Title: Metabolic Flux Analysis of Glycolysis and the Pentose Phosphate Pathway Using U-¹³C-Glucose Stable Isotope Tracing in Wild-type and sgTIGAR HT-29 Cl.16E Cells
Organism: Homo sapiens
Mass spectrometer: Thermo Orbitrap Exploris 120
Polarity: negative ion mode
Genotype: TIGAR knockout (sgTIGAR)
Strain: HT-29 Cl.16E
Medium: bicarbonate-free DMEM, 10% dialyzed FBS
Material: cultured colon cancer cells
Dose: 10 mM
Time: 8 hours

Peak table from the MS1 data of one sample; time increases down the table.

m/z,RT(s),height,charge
73.0295,3,3.0e5,-
160.8420,3,1.8e5,-
162.8391,3,2.2e5,1
73.0295,4,2.9e5,-
187.8610,4,3.1e5,-
134.0472,4,2.0e5,-
232.9754,4,5.4e5,1
162.8391,4,3.2e5,1
160.8420,4,2.9e5,-
141.8681,4,2.1e5,-
189.8580,4,2.0e5,1
119.9470,5,4.1e5,-
73.0295,6,2.7e5,-
168.9894,6,5.8e5,-
119.9470,7,4.5e5,-
116.9286,8,4.4e5,-
168.9894,8,5.9e5,-
85.0043,9,2.7e5,-
201.0255,10,2.6e5,-
73.0295,11,2.7e5,-
119.9470,11,4.6e5,-
168.9894,13,5.7e5,-
119.9470,16,4.5e5,-
116.9286,16,4.5e5,-
201.0255,17,2.4e5,-
73.0295,18,2.6e5,1
119.9470,19,4.1e5,-
666.0598,20,5.4e5,1
160.9355,20,1.9e5,-
915.5992,20,1.1e6,1
564.3443,20,1.0e6,1
711.4479,20,2.7e5,1
655.4216,20,1.7e6,1
425.3061,20,1.4e6,1
165.0408,20,1.3e6,-
585.3288,20,8.6e5,1
822.9326,20,7.2e5,1
611.0634,20,4.7e5,-
555.3841,20,3.7e5,-
243.8994,20,3.3e5,-
988.9174,20,3.2e5,-
351.2328,20,2.9e5,-
293.1754,20,2.5e5,-
496.9732,20,2.4e5,-
461.3635,20,2.2e5,-
498.9699,20,2.1e5,-
787.1912,20,1.9e5,-
477.0276,20,1.9e5,-
677.4340,20,1.8e5,1
607.0700,21,1.9e6,1
555.2857,21,1.2e6,1
661.4391,21,9.3e5,1
625.0615,21,9.2e5,1
623.0645,21,9.1e5,-
656.9471,21,8.3e5,-
463.0120,21,5.6e5,-
718.4170,21,5.4e5,1
404.9876,21,4.3e5,-
465.0089,21,4.1e5,-
773.5876,21,4.0e5,1
438.9487,21,3.6e5,-
447.1198,21,3.5e5,-
429.0508,21,3.3e5,-
659.1661,21,3.2e5,-
402.9906,21,3.0e5,-
595.1535,21,2.8e5,-
723.1777,21,2.7e5,-
121.0295,21,2.6e5,-
462.2048,21,2.3e5,-
463.3795,21,2.3e5,-
406.9846,21,1.9e5,-
359.1538,21,1.9e5,-
467.0057,21,1.8e5,-
441.1080,21,1.8e5,-
862.4453,21,1.8e6,1
449.1353,21,1.5e6,1
91.0221,21,1.4e6,-
242.1762,21,1.4e6,1
558.2603,21,1.1e6,1
393.2777,21,5.3e5,-
313.0785,21,5.2e5,-
325.2174,21,5.1e5,-
628.0362,21,4.9e5,-
85.0043,21,4.1e5,-
534.2626,21,3.5e5,-
470.2586,21,2.9e5,-
74.9908,21,2.6e5,-
691.3977,21,2.5e5,-
878.4396,21,2.4e5,-
372.1604,21,2.3e5,-
121.3215,21,2.1e5,-
457.2960,21,1.8e5,-
116.9285,21,1.3e6,-
567.2858,21,9.1e5,-
865.5022,21,8.7e5,1
402.1346,21,8.6e5,1
157.1234,21,8.0e5,-
507.2880,21,6.4e5,-
375.1848,21,5.6e5,-
626.0392,21,5.0e5,-
550.2819,21,4.7e5,-
219.1754,21,4.2e5,-
437.2406,21,3.8e5,-
329.1548,21,3.8e5,-
626.5112,21,3.3e5,-
395.2625,21,3.1e5,-
375.2420,21,2.9e5,-
291.1966,21,2.9e5,-
890.4407,21,2.9e5,-
421.2264,21,2.7e5,-
458.2583,21,2.3e5,-
158.9391,21,2.1e5,-
302.1649,21,1.8e5,-
434.2659,22,1.5e6,1
359.1652,22,1.2e6,-
413.1968,22,9.2e5,-
186.1136,22,8.1e5,-
429.1948,22,8.1e5,-
447.0640,22,7.7e5,-
410.2215,22,7.3e5,-
381.2470,22,7.0e5,-
547.3073,22,5.5e5,-
457.2263,22,5.2e5,-
468.9701,22,4.8e5,-
412.1921,22,4.1e5,-
333.1497,22,3.9e5,-
371.0659,22,3.7e5,-
559.2911,22,3.3e5,-
367.3581,22,3.1e5,-
451.1511,22,2.9e5,-
101.0608,22,2.7e5,-
291.0910,22,2.6e5,-
298.1296,22,2.4e5,-
128.0353,22,2.0e5,-
899.3459,22,1.6e6,1
911.3461,22,1.6e6,1
773.5334,22,8.6e5,-
418.9734,22,5.5e5,-
424.1776,22,3.8e5,-
277.1660,22,3.7e5,-
126.9051,22,3.4e5,-
162.8391,22,2.8e5,-
130.0873,22,2.4e5,-
297.0471,22,1.4e6,-
311.2956,22,1.3e6,-
745.5026,22,1.1e6,-
337.3112,22,9.5e5,-
378.1567,22,8.7e5,-
492.0461,22,7.9e5,-
367.2311,22,6.8e5,-
353.2156,22,6.4e5,-
407.1874,22,5.8e5,-
385.3071,22,5.1e5,-
425.0564,22,4.6e5,-
447.2706,22,3.9e5,-
607.0432,22,3.9e5,-
134.0473,22,2.8e5,-
221.1547,22,1.8e6,-
613.5412,22,1.8e6,-
471.0622,22,1.7e6,-
309.2799,22,1.3e6,1
719.2425,22,8.9e5,1
697.4683,22,8.8e5,1
298.0720,22,8.0e5,-
658.5165,22,7.8e5,-
368.9765,22,7.3e5,-
167.1442,22,6.5e5,-
490.9615,22,6.5e5,-
753.2446,22,6.4e5,-
225.0076,22,6.2e5,-
395.2439,22,6.2e5,-
641.5722,22,5.6e5,-
713.3217,22,5.0e5,-
420.1452,22,4.2e5,-
891.3679,22,4.0e5,-
194.0822,22,3.3e5,-
375.0421,22,3.2e5,-
154.0636,22,2.4e5,-
373.0451,23,1.7e6,-
338.2394,23,1.5e6,-
751.2478,23,1.2e6,-
630.4851,23,1.1e6,1
685.2899,23,1.1e6,-
791.4865,23,1.1e6,1
765.2631,23,8.3e5,1
297.2799,23,8.1e5,-
309.1742,23,7.2e5,-
850.5966,23,7.0e5,1
353.3062,23,6.8e5,-
472.0563,23,6.4e5,-
381.2315,23,5.6e5,-
240.0592,23,5.5e5,-
297.3113,23,5.3e5,-
295.2642,23,5.2e5,-
611.5255,23,5.0e5,-
368.2419,23,4.7e5,-
427.0534,23,4.6e5,-
656.5004,23,4.3e5,-
717.4711,23,4.2e5,-
116.0254,23,3.8e5,-
351.2515,23,3.4e5,-
357.0137,23,3.1e5,-
289.0870,23,1.7e6,1
585.5098,23,1.6e6,1
669.4371,23,1.5e6,1
864.5759,23,1.0e6,1
270.2520,23,7.7e5,-
307.2643,23,5.4e5,-
561.4865,23,5.3e5,-
607.0337,23,4.6e5,-
75.7000,23,3.8e5,-
201.0255,23,3.7e5,-
346.2069,23,2.8e5,-
134.8947,23,1.0e6,-
347.2034,23,9.5e5,-
866.5913,23,8.4e5,1
737.2319,23,8.3e5,1
614.5446,23,6.4e5,-
852.6116,23,5.9e5,-
868.6073,23,5.1e5,-
839.5630,23,4.9e5,-
136.8917,23,4.2e5,-
793.5023,23,3.3e5,-
562.4898,23,3.1e5,-
299.2017,23,1.6e6,1
90.0097,23,1.5e6,-
201.0710,23,1.3e6,-
846.6135,23,1.1e6,-
341.2697,23,1.0e6,-
840.5761,23,9.1e5,-
266.1474,23,7.7e5,-
350.1253,23,6.6e5,-
679.2809,23,6.5e5,-
327.1907,23,5.7e5,-
187.0976,23,5.6e5,-
559.4706,23,5.4e5,-
73.0295,23,4.6e5,-
353.2003,23,4.4e5,-
892.6064,23,4.0e5,-
686.2944,23,3.4e5,-
91.0301,24,1.2e6,-
200.0119,24,1.1e6,-
269.2799,24,1.0e6,-
184.9842,24,9.5e5,-
533.4551,24,9.3e5,-
830.5918,24,9.0e5,-
794.5741,24,8.8e5,-
158.0611,24,8.2e5,-
267.2732,24,7.3e5,-
843.5945,24,6.0e5,-
835.6428,24,5.6e5,-
96.9600,24,4.0e5,-
361.2360,24,3.1e5,-
341.3059,24,2.9e5,-
203.0822,24,1.1e6,-
814.5607,24,1.1e6,-
277.1445,24,8.7e5,-
653.2654,24,7.7e5,1
774.5415,24,7.4e5,-
381.1342,24,6.7e5,-
353.2098,24,5.3e5,-
812.5448,24,4.6e5,-
801.5928,24,4.4e5,-
824.5807,24,4.3e5,-
193.0870,24,3.8e5,-
819.5504,24,3.6e5,1
323.2591,24,2.7e5,-
314.1677,24,2.7e5,-
87.6166,24,2.5e5,-
298.2468,24,1.1e6,-
802.5600,24,7.9e5,1
830.6256,24,7.8e5,-
829.6191,24,5.8e5,-
827.5936,24,5.1e5,-
90.7312,24,4.9e5,-
805.5764,24,4.8e5,-
225.0076,24,4.4e5,-
298.1296,24,3.2e5,-
419.2388,24,3.0e5,-
878.6261,24,2.7e5,-
299.3178,24,2.3e5,-
357.1495,25,1.9e6,1
722.5140,25,1.7e6,1
793.5706,25,1.7e6,-
802.5974,25,1.5e6,-
805.6103,25,1.1e6,1
847.6171,25,9.7e5,1
831.6276,25,8.0e5,-
239.2017,25,7.2e5,-
799.5607,25,6.7e5,-
277.2173,25,6.2e5,-
772.5291,25,6.0e5,-
335.2204,25,5.9e5,-
152.0353,25,5.7e5,-
300.0260,25,5.4e5,-
149.0608,25,5.1e5,-
112.9856,25,5.1e5,-
239.2419,25,4.6e5,-
800.5839,25,4.5e5,-
87.8406,25,4.5e5,-
309.2437,25,4.3e5,-
323.2203,25,4.1e5,-
267.2643,25,3.9e5,-
262.9759,25,3.7e5,-
697.3914,25,2.4e5,-
373.1446,25,2.3e5,-
93.8458,25,1.9e5,-
748.5282,25,1.8e6,1
842.5918,25,1.3e6,-
764.5233,25,9.9e5,-
774.5665,25,9.4e5,-
838.5600,25,7.7e5,-
742.5387,25,7.3e5,-
251.2017,25,6.1e5,-
738.5073,25,5.5e5,-
340.2101,25,5.0e5,-
831.5953,25,4.5e5,-
321.2200,25,4.3e5,-
734.5132,25,3.3e5,-
804.5773,25,1.1e6,-
422.3275,25,1.0e6,-
764.5445,25,9.9e5,1
776.5442,25,9.6e5,1
836.5447,25,2.8e5,-
773.5662,25,2.7e5,-
813.5472,25,2.2e5,-
803.6008,25,1.2e6,-
295.2280,25,1.2e6,-
309.2048,25,1.1e6,-
313.2749,25,9.0e5,-
807.6166,25,6.8e5,1
748.5502,25,5.9e5,1
833.6349,25,5.8e5,-
283.2279,25,5.0e5,-
815.5631,25,4.8e5,-
740.5243,25,4.7e5,-
773.5454,25,4.7e5,-
237.1861,25,4.4e5,-
217.9764,25,3.9e5,-
350.2159,25,3.6e5,-
375.0342,25,2.8e5,-
734.4774,25,2.8e5,-
672.4973,25,2.2e5,-
666.4502,25,1.8e5,-
817.6475,25,1.8e5,-
239.1289,26,1.3e6,-
804.6104,26,1.3e6,-
762.5076,26,1.3e6,1
135.0452,26,1.3e6,-
248.9733,26,8.9e5,-
736.5134,26,8.1e5,-
349.1444,26,6.1e5,1
779.5874,26,4.8e5,1
286.2469,26,4.2e5,-
319.2278,26,3.6e5,-
128.0354,26,2.6e5,-
712.4928,26,2.5e5,-
271.2867,26,2.5e5,-
254.1398,26,2.3e5,-
799.5852,26,2.3e5,-
807.5856,26,2.2e5,-
321.2435,26,2.1e5,-
87.9520,26,2.1e5,-
340.2315,26,1.9e5,-
819.6555,26,1.9e5,-
362.2912,26,1.7e5,-
763.5323,26,1.7e6,-
151.0401,26,8.9e5,-
314.2160,26,7.4e5,-
736.4920,26,6.4e5,-
413.2092,26,5.5e5,-
311.2228,26,5.4e5,-
144.0455,26,5.3e5,-
207.1390,26,3.7e5,-
686.4764,26,3.7e5,-
743.5425,26,3.6e5,1
293.2122,26,3.6e5,-
688.4926,26,3.6e5,-
410.2346,26,3.2e5,-
281.2123,26,2.5e5,-
779.5568,26,2.3e5,-
351.1237,26,2.2e5,-
760.4921,26,2.1e5,-
317.2122,26,1.9e5,-
833.6038,26,1.9e5,-
388.2527,26,1.8e5,-
765.5041,26,1.8e5,-
714.5079,26,1.1e6,1
168.9894,26,1.0e6,-
211.1703,26,9.6e5,-
224.0564,26,4.7e5,-
136.0166,26,4.0e5,-
898.5789,26,3.6e5,1
872.5632,26,2.9e5,-
209.0853,26,2.0e5,-
706.4298,26,1.9e5,-
138.0197,26,1.8e6,-
121.0295,26,1.5e6,-
285.2435,26,1.4e6,-
255.1967,26,5.2e5,-
